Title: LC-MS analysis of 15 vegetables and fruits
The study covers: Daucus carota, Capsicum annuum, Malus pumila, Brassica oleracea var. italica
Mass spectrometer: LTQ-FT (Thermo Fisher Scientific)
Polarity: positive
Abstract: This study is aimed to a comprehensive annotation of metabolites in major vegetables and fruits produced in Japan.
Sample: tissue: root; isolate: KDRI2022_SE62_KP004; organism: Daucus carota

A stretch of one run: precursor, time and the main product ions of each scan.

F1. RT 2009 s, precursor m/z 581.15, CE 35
abundant [over 33%]: 287.05 | less abundant [8 to 33%]: 288.08

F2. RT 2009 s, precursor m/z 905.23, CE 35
abundant [over 33%]: 286.97

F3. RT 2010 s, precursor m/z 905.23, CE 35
abundant [over 33%]: 287.03 | less abundant [8 to 33%]: 288.06

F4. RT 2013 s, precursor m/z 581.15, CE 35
abundant [over 33%]: 287.04 | less abundant [8 to 33%]: 288.05

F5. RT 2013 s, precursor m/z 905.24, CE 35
abundant [over 33%]: 287.02

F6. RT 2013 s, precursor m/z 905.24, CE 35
abundant [over 33%]: 287.03 | less abundant [8 to 33%]: 288.03

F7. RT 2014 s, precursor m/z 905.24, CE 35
abundant [over 33%]: 287.06 288.07 | less abundant [8 to 33%]: 289.07 | low abundance [up to 8%]: 451.08

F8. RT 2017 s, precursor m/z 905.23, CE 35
abundant [over 33%]: 287.04

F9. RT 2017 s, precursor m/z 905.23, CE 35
abundant [over 33%]: 287.03 | less abundant [8 to 33%]: 288.03

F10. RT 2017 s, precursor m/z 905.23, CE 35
abundant [over 33%]: 287.04 288.07 | less abundant [8 to 33%]: 289.06

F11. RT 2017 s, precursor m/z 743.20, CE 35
abundant [over 33%]: 287.04

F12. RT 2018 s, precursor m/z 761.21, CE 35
abundant [over 33%]: 467.07 743.12 | less abundant [8 to 33%]: 287.02 301.02 302.09 303.14 449.12 581.08 629.00 | low abundance [up to 8%]: 304.10 563.18 598.46 611.25 628.05 725.09
